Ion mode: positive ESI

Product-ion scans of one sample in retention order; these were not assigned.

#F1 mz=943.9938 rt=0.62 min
++++ 50-100%:
943.9835
++ 5-20%:
414.4214, 423.0081, 450.6909, 579.0773, 610.8828, 655.6984, 710.6430, 806.9078, 941.4755

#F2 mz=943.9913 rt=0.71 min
++++ 50-100%:
943.9921
++ 5-20%:
187.0553, 257.8919, 495.7941, 598.4413, 608.7611, 643.4402, 700.9205, 720.0003, 810.9022

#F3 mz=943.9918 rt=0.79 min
++++ 50-100%:
943.9899
++ 5-20%:
275.1512, 302.0127, 350.9500, 377.8146, 403.4549, 449.1057, 540.9608, 713.0889, 753.7709

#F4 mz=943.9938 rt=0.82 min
++++ 50-100%:
943.9853
++ 5-20%:
204.9499, 261.0538, 339.8949, 366.1472, 406.7762, 474.3850, 565.9695, 604.7465, 707.9767

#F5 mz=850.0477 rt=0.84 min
++++ 50-100%:
808.0033
++ 5-20%:
163.9657, 236.9652, 245.9386, 246.9182, 263.9462, 451.9451, 543.9633, 675.9787, 809.0086

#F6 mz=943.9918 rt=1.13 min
++++ 50-100%:
943.9905
++ 5-20%:
404.4783, 406.9861, 514.9241, 550.0579, 699.7181, 742.7856, 752.8424, 808.5671, 808.8492

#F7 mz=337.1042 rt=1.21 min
++++ 50-100%:
337.1069
++ 5-20%:
160.9331, 206.0461, 212.0096, 215.0601, 262.0983, 277.0891, 312.0298, 313.2182, 335.2193

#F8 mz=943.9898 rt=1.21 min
++++ 50-100%:
943.9925
++ 5-20%:
226.9272, 276.9716, 290.8430, 334.9580, 426.9064, 471.9232, 721.8078, 727.5405, 940.9671

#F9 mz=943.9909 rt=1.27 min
++++ 50-100%:
943.9888
++ 5-20%:
186.9315, 228.1038, 304.1589, 412.9990, 437.9207, 544.8361, 704.8687, 707.6719, 797.7971

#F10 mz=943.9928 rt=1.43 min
++++ 50-100%:
943.9899
++ 5-20%:
185.0400, 367.9254, 422.7135, 497.1831, 693.8531, 776.7205
+ 0-5%:
293.8651, 399.8969, 657.9563

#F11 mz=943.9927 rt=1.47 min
++++ 50-100%:
943.9933
++ 5-20%:
149.9487, 338.8706, 395.4876, 413.9029, 534.6628, 537.7937, 703.7650, 750.6692, 941.5262

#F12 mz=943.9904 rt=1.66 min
++++ 50-100%:
943.9904
++ 5-20%:
357.8290, 687.7283, 737.0190, 940.9941, 941.4856
+ 0-5%:
190.0454, 379.8319, 565.9698, 738.8282

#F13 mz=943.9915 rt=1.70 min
++++ 50-100%:
943.9965
++ 5-20%:
215.9663, 345.1442, 348.9288, 369.8936, 392.9156, 494.7649, 768.6981, 902.0172, 940.9957

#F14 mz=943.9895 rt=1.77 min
++++ 50-100%:
943.9924
++ 5-20%:
215.9277, 244.7760, 254.9685, 657.7433, 685.6754, 711.5721, 716.1312, 921.8756, 937.7711

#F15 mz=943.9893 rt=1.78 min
++++ 50-100%:
943.9905
++ 5-20%:
209.2231, 211.0033, 386.9150, 411.9251, 412.9920, 413.2729, 434.9677, 442.7978, 524.8547

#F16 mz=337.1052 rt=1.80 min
++++ 50-100%:
337.1036
++ 5-20%:
94.0818, 154.1263, 181.0889, 296.8922, 308.1494, 313.2068, 331.2217
+ 0-5%:
211.9952

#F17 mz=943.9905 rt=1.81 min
++++ 50-100%:
943.9916
++ 5-20%:
191.0850, 314.1679, 342.8855, 403.3269, 509.4811, 540.7604, 580.7227, 585.0724, 630.8693

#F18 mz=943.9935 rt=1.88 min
++++ 50-100%:
943.9848
++ 5-20%:
247.9341, 386.4701, 408.8421, 507.4854, 543.9343, 565.9531, 677.9753, 782.4203, 901.9841

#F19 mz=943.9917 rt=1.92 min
++++ 50-100%:
943.9857
++ 5-20%:
276.1708, 282.8408, 351.9718, 376.9404, 417.9524, 566.9545, 768.1636, 784.0269, 941.0029

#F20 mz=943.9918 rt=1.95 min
++++ 50-100%:
943.9947
++ 5-20%:
318.9074, 319.9343, 343.1951, 386.8605, 392.1855, 404.4924, 453.8172, 714.1130, 814.8607

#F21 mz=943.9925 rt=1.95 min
++++ 50-100%:
943.9862
++ 5-20%:
940.9810
+ 0-5%:
216.9321, 220.8744, 281.1402, 458.1339, 681.7811, 798.7326, 815.7015, 860.4557

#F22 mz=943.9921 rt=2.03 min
++++ 50-100%:
943.9879
+ 0-5%:
285.0369, 360.1353, 364.4167, 503.0944, 666.7043, 694.2737, 743.5009, 786.1479, 903.2678

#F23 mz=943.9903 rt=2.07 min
++++ 50-100%:
943.9896
++ 5-20%:
269.9306, 507.5015, 534.7955, 559.7116, 563.8058, 598.6505, 614.7453, 719.6577, 942.0327

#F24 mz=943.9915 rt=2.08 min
++++ 50-100%:
943.9935
++ 5-20%:
313.1032, 347.0945, 395.4789, 418.1016, 428.7693, 440.0446, 765.5834, 840.8873
+ 0-5%:
447.8474

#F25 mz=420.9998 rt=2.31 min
++++ 50-100%:
419.0030, 420.9998
++ 5-20%:
127.0392, 152.1101, 162.9499, 164.9519, 205.9853, 221.0170, 238.9808, 247.0031

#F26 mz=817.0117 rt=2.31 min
++++ 50-100%:
419.0040, 421.0012
+++ 20-50%:
221.0171, 422.9967
++ 5-20%:
238.9845, 240.9807, 417.4990, 417.9940, 420.0054, 422.0022

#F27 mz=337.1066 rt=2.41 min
++++ 50-100%:
337.1056
++ 5-20%:
116.0697, 166.0849
+ 0-5%:
121.0949, 171.1044, 199.0291, 219.1359, 231.0429, 300.9706, 301.0869

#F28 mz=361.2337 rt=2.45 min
++++ 50-100%:
361.2377
+++ 20-50%:
201.1279, 240.1567
++ 5-20%:
82.0693, 155.1129, 163.0777, 194.1567, 200.1355, 228.1592, 325.1786

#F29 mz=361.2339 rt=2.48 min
++++ 50-100%:
361.2348
++ 5-20%:
200.1400, 228.1662, 359.2155
+ 0-5%:
132.0823, 158.0911, 201.1262, 202.1469, 228.1312, 229.1170

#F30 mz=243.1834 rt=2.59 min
++++ 50-100%:
243.1833
+++ 20-50%:
102.0908, 123.1160
++ 5-20%:
81.0688, 84.0818, 103.0906, 128.1067, 165.1397, 197.0100, 213.1153

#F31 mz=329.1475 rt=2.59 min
++++ 50-100%:
329.1523
++ 5-20%:
86.0976, 105.0339, 141.1038, 145.1050, 176.0508, 180.1107, 205.0821, 233.0634, 315.1454

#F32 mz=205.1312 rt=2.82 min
++++ 50-100%:
178.1208, 205.1292
+++ 20-50%:
196.1293
++ 5-20%:
122.0088, 125.0682, 134.9605, 145.0089, 163.0060, 179.0256, 181.0245

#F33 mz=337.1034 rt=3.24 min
++++ 50-100%:
337.1039
++ 5-20%:
135.0916, 209.1367, 219.1022, 286.0701, 303.2043, 314.9887, 317.1342, 324.7124, 335.1256

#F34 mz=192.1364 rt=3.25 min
++++ 50-100%:
119.0482, 192.1387
++ 5-20%:
91.0509, 100.0759, 134.9507, 135.1212, 137.1301, 139.0138
+ 0-5%:
149.0722, 149.9553

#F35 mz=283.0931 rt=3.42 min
++++ 50-100%:
283.0937
+++ 20-50%:
142.9378
++ 5-20%:
100.0769, 117.9547, 123.1187, 143.9332, 157.0234, 161.1275, 165.0878, 189.0907

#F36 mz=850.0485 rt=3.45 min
++++ 50-100%:
807.9988
++ 5-20%:
245.9369, 311.1276, 809.0038, 850.0388
+ 0-5%:
246.9120

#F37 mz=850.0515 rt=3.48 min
++++ 50-100%:
807.9941
+++ 20-50%:
675.9882
++ 5-20%:
144.9350, 182.9664, 208.9667, 245.9433, 312.1396, 563.9704, 808.9868, 809.0429

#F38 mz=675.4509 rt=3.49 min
++++ 50-100%:
355.2619, 373.2748
+++ 20-50%:
356.2651, 374.2780
++ 5-20%:
145.1026
+ 0-5%:
147.1179, 239.1788

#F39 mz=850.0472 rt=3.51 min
++++ 50-100%:
808.0011
++ 5-20%:
243.9450, 245.9345, 312.1297, 675.9747, 809.0038, 850.0570
+ 0-5%:
313.1227, 391.9327

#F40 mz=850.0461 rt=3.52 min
++++ 50-100%:
808.0024
++ 5-20%:
149.9497, 234.9658, 245.9371, 246.9224, 311.1258, 583.2581, 809.0024, 810.0063, 850.0557

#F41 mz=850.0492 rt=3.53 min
++++ 50-100%:
808.0010
+++ 20-50%:
675.9808
++ 5-20%:
175.9869, 246.9232, 311.1274, 312.1281, 313.1276, 695.9812, 809.0001, 850.0465

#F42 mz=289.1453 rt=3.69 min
++++ 50-100%:
120.9581, 125.0988, 175.1558, 180.9896, 261.1239
+++ 20-50%:
109.0630, 133.0988, 141.1716, 223.1153, 272.2690

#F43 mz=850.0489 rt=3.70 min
++++ 50-100%:
807.9976
+++ 20-50%:
675.9740, 808.9979
++ 5-20%:
246.9182, 290.2736, 312.1306, 332.2353, 431.9567, 451.9590, 563.9655

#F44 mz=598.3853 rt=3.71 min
++++ 50-100%:
430.1904
+++ 20-50%:
147.0114, 198.2211, 518.4275, 598.3763
++ 5-20%:
311.1212, 332.2357, 350.2406, 351.2353, 519.4323

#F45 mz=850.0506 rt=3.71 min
++++ 50-100%:
290.2706, 291.2740, 808.0005
+++ 20-50%:
198.2218
++ 5-20%:
248.9172, 272.2647, 312.2387, 675.9799, 809.0020, 850.0504

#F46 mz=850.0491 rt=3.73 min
++++ 50-100%:
290.2674, 807.9966
+++ 20-50%:
291.2746, 675.9799, 809.0062
++ 5-20%:
198.2253, 224.2363, 245.9350, 247.9296, 766.5616

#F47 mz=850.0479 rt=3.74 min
++++ 50-100%:
807.9963
+++ 20-50%:
290.2707
++ 5-20%:
185.9454, 245.9367, 266.9225, 291.2744, 311.1248, 431.9404, 675.9768, 809.0078

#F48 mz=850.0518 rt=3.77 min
++++ 50-100%:
808.0001
+++ 20-50%:
809.0078
++ 5-20%:
185.9484, 227.9305, 245.9364, 313.1309, 337.9525, 563.9716, 655.9751, 810.0193

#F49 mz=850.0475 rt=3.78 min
++++ 50-100%:
807.9984
+++ 20-50%:
675.9778
++ 5-20%:
228.9148, 243.9476, 245.9470, 247.9267, 583.2556, 583.9664, 584.2565, 809.0018

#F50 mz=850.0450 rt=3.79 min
++++ 50-100%:
808.0051
+++ 20-50%:
246.9194, 809.0040
++ 5-20%:
228.9082, 247.9307, 250.9174, 352.2610, 431.9527, 563.9669, 675.9866

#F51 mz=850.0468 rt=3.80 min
++++ 50-100%:
807.9988
++ 5-20%:
243.9450, 245.9416, 248.9091, 299.9333, 320.9220, 543.9634, 675.9700, 695.9921, 809.0124

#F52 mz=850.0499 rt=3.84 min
++++ 50-100%:
808.0018
++ 5-20%:
243.9374, 245.9455, 246.9161, 297.9252, 314.1302, 317.9391, 359.9478, 675.9724, 808.9912

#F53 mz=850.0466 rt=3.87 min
++++ 50-100%:
808.0024
+++ 20-50%:
245.9391
++ 5-20%:
144.9393, 247.9320, 311.1256, 543.9566, 675.9799, 809.0087, 810.0110, 850.0370

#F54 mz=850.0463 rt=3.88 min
++++ 50-100%:
808.0011
+++ 20-50%:
675.9781, 808.9963
++ 5-20%:
183.9483, 248.9184, 311.1301, 431.9515, 808.0807, 808.8949, 850.0589

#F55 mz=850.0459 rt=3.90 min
++++ 50-100%:
808.0061
++ 5-20%:
311.1301, 319.9313, 320.9208, 431.9433, 471.9592, 543.9593, 563.9758, 675.9721, 808.9954

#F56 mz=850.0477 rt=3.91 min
++++ 50-100%:
808.0009
++ 5-20%:
185.9489, 245.9387, 294.1780, 312.1307, 431.9487, 675.9767, 808.0715, 808.9951, 850.0432

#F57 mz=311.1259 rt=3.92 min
++++ 50-100%:
311.1270
++ 5-20%:
142.9382, 161.0928, 193.1037, 201.0686, 264.1670
+ 0-5%:
123.0816, 193.1290, 215.1099, 249.1522

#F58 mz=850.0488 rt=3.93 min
++++ 50-100%:
807.9982
+++ 20-50%:
809.0086
++ 5-20%:
312.1367, 543.9516, 675.9794, 850.0451
+ 0-5%:
173.9950, 212.9218, 245.9368, 543.9799

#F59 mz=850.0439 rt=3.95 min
++++ 50-100%:
808.0035
+++ 20-50%:
809.0060
++ 5-20%:
175.9859, 237.9743, 244.9295, 245.9400, 246.9207, 248.9135, 391.9442, 675.9812

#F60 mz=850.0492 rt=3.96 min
++++ 50-100%:
808.0003
+++ 20-50%:
809.0018
++ 5-20%:
245.9391, 655.9766, 675.9728, 850.0593
+ 0-5%:
164.9552, 431.9459

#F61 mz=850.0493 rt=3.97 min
++++ 50-100%:
808.0016
+++ 20-50%:
808.9995
++ 5-20%:
245.9361, 246.9208, 675.9799, 850.0472
+ 0-5%:
175.9854, 247.9368, 431.9460, 523.9581

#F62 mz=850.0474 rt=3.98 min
++++ 50-100%:
808.0008
+++ 20-50%:
675.9809
++ 5-20%:
171.9974, 227.9263, 245.9399, 246.9208, 248.9212, 808.0923, 809.0187
+ 0-5%:
229.9209

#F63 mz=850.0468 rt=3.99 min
++++ 50-100%:
807.9978
+++ 20-50%:
245.9354, 563.9657, 808.9988
++ 5-20%:
250.9093, 339.9217, 431.9629, 435.8007, 675.9886, 850.0416

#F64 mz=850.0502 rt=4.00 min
++++ 50-100%:
808.0004
++ 5-20%:
245.9391, 246.9180, 272.9718, 543.9702, 563.9651, 675.9784, 808.0845, 809.0112, 850.0515

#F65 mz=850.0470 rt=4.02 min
++++ 50-100%:
807.9985
+++ 20-50%:
808.9997
++ 5-20%:
185.9448, 245.9304, 246.9241, 247.9322, 268.9226, 543.9597, 675.9908, 850.0400

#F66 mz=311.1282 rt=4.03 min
++++ 50-100%:
311.1269
++ 5-20%:
111.1149, 142.9322, 167.1067, 169.0798
+ 0-5%:
99.0798, 112.0887, 159.1169, 165.0662, 271.0601

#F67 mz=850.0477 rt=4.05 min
++++ 50-100%:
807.9991
++ 5-20%:
232.9207, 243.9367, 246.9213, 317.9389, 563.9827, 583.9710, 675.9808, 808.9958, 850.0495

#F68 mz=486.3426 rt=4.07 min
++++ 50-100%:
486.3415
+++ 20-50%:
286.2021
+ 0-5%:
80.0505, 182.1512, 194.1518, 202.1213, 268.1981, 269.1884, 287.2038, 406.1593

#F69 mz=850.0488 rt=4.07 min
++++ 50-100%:
808.0034
++ 5-20%:
245.9324, 359.9434, 431.9409, 472.9350, 543.9555, 655.9771, 675.9744, 808.9953, 850.0476

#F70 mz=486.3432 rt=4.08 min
++++ 50-100%:
486.3460
+++ 20-50%:
286.2014
+ 0-5%:
82.0650, 97.0650, 167.1458, 189.1394, 239.1893, 287.2120, 353.0740, 409.3056

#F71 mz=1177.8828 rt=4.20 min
++++ 50-100%:
357.2790
+++ 20-50%:
358.2827, 785.5940
++ 5-20%:
339.2692, 375.2897, 786.5999
+ 0-5%:
215.1794, 787.6010

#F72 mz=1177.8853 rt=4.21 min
++++ 50-100%:
357.2801
+++ 20-50%:
358.2797, 785.5952
++ 5-20%:
189.1558, 215.1746, 221.1530, 247.1667, 339.2695, 375.2939, 786.5938

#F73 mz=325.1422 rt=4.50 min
++++ 50-100%:
325.1432
+++ 20-50%:
142.9402
++ 5-20%:
85.1016, 135.0783, 224.0965, 227.1820, 284.0350, 323.1975
+ 0-5%:
225.1487, 265.1730

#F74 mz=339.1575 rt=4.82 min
++++ 50-100%:
339.1573
++ 5-20%:
142.9382, 337.1084
+ 0-5%:
160.9491, 193.1159, 235.1755, 265.8436, 303.2338, 333.0934, 337.2096

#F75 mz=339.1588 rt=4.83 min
++++ 50-100%:
339.1582
+++ 20-50%:
142.9386
++ 5-20%:
337.1084
+ 0-5%:
137.1302, 144.9367, 160.9498, 197.0657, 239.0885, 243.1420, 320.2224

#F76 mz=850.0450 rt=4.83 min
++++ 50-100%:
808.0018
+++ 20-50%:
245.9353, 809.0077
++ 5-20%:
243.9340, 266.9241, 299.9269, 451.9493, 655.9749, 675.9851, 808.0754

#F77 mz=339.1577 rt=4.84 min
++++ 50-100%:
339.1570
++ 5-20%:
142.9371
+ 0-5%:
123.0824, 144.9405, 163.0797, 275.0431, 295.1597, 308.9267, 325.2804, 337.1030

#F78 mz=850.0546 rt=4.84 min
++++ 50-100%:
808.0059
++ 5-20%:
235.9863, 245.9413, 246.9252, 247.9324, 317.9391, 319.9393, 675.9403, 675.9862, 809.0068

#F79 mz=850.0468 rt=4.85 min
++++ 50-100%:
808.0010
+++ 20-50%:
245.9411, 675.9832
++ 5-20%:
358.9598, 370.9765, 561.9626, 583.9765, 593.9836, 789.9708, 809.0063

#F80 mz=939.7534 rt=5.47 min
++++ 50-100%:
339.2213, 357.2317, 639.4890
+++ 20-50%:
321.2094, 375.2435, 640.4946
++ 5-20%:
340.2234, 345.2356, 358.2360, 641.4983

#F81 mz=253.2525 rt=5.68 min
++++ 50-100%:
253.2502
+++ 20-50%:
141.1273, 235.2365
++ 5-20%:
81.0706, 109.1075, 123.1196, 137.0584, 169.1569, 170.9829, 245.1285

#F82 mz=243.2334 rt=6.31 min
++++ 50-100%:
243.2326
++ 5-20%:
117.0848, 123.1184, 139.1070, 195.1837, 205.1782

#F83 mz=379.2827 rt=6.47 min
++++ 50-100%:
379.2834
+++ 20-50%:
336.1545
++ 5-20%:
97.1001, 125.0419, 251.1380, 265.0940, 337.2091, 363.3236, 376.8716, 377.1745

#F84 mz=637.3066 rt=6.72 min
++++ 50-100%:
337.0234, 637.3083
+++ 20-50%:
581.2460
++ 5-20%:
83.0520, 147.1154, 239.0485, 393.0970, 469.1232, 525.1770, 581.2092

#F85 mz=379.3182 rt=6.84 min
++++ 50-100%:
379.3212
++ 5-20%:
97.0987, 137.0502, 143.0634, 183.1355, 189.0934, 211.1473, 240.0264, 251.0854, 322.3187

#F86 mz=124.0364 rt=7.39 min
++++ 50-100%:
115.9656, 124.0342

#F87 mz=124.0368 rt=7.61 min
++++ 50-100%:
124.0352
+++ 20-50%:
83.0604

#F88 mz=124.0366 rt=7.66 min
++++ 50-100%:
124.0372
++ 5-20%:
105.0901

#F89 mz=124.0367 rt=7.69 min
++++ 50-100%:
124.0872
+++ 20-50%:
123.0911, 124.0373

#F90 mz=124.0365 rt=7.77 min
++++ 50-100%:
124.0359
++ 5-20%:
83.1120

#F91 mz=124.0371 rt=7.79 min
++++ 50-100%:
124.0351
++ 5-20%:
83.0651

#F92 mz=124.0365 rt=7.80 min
++++ 50-100%:
124.0369
+++ 20-50%:
116.9682

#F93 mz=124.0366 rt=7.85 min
++++ 50-100%:
97.0684, 124.0340
+++ 20-50%:
83.0614, 107.0128

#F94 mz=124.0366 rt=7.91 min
++++ 50-100%:
124.0869
++ 5-20%:
123.0785, 124.0372

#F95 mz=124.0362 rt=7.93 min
++++ 50-100%:
124.0341
+++ 20-50%:
88.0050

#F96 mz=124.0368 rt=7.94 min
++++ 50-100%:
124.0387
+++ 20-50%:
87.0046

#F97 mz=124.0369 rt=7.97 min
++++ 50-100%:
124.0371
++ 5-20%:
108.0688

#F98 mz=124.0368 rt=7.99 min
++++ 50-100%:
124.0360
++ 5-20%:
83.0635

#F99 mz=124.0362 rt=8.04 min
++++ 50-100%:
124.0374
++ 5-20%:
107.0602

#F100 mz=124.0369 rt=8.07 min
++++ 50-100%:
107.0621, 124.0389

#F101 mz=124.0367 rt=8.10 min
++++ 50-100%:
124.0374
+++ 20-50%:
107.0593

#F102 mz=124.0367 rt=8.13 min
++++ 50-100%:
124.0367
+++ 20-50%:
83.0591

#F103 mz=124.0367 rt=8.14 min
++++ 50-100%:
124.0335
++ 5-20%:
118.0330

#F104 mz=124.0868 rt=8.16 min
++++ 50-100%:
124.0869
++ 5-20%:
123.0812, 124.0364
+ 0-5%:
123.9619

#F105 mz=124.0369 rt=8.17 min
++++ 50-100%:
124.0364
+++ 20-50%:
83.0587

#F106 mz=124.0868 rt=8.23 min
++++ 50-100%:
124.0867
+ 0-5%:
83.0552

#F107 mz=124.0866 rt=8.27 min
++++ 50-100%:
124.0867
+++ 20-50%:
124.0352
++ 5-20%:
123.0775
+ 0-5%:
124.0112

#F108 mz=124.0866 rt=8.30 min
++++ 50-100%:
124.0867
+ 0-5%:
81.0445

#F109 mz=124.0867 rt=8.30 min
++++ 50-100%:
124.0863
+ 0-5%:
83.0618

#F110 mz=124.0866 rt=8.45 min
++++ 50-100%:
124.0866
++ 5-20%:
123.0909, 124.0389

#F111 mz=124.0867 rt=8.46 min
++++ 50-100%:
124.0885
++ 5-20%:
83.0622

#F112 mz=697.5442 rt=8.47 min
++++ 50-100%:
697.5391
++ 5-20%:
123.0387, 137.1038, 161.1386, 175.1481, 323.2553, 327.3089, 340.2723, 622.4871, 663.5236

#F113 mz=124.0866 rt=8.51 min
++++ 50-100%:
124.0865
++ 5-20%:
123.0860, 124.0377
+ 0-5%:
123.0624

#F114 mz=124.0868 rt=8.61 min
++++ 50-100%:
124.0859
++ 5-20%:
123.0904, 124.0409
+ 0-5%:
123.1172, 124.1518

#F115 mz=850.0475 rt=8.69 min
++++ 50-100%:
807.9964
++ 5-20%:
107.0882, 150.9966, 155.9811, 212.9017, 248.1281, 655.9816, 675.9767, 809.0045, 850.0558

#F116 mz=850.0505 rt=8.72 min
++++ 50-100%:
808.0013
++ 5-20%:
243.9379, 245.9358, 289.1900, 319.9302, 563.9628, 655.9784, 675.9818, 809.0181, 850.0551

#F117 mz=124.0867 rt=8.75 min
++++ 50-100%:
124.0873
++ 5-20%:
83.0606

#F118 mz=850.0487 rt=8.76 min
++++ 50-100%:
807.9982
++ 5-20%:
244.9273, 245.9327, 431.9495, 809.0044
+ 0-5%:
246.9251, 253.1043, 564.0093, 676.0298, 846.5634
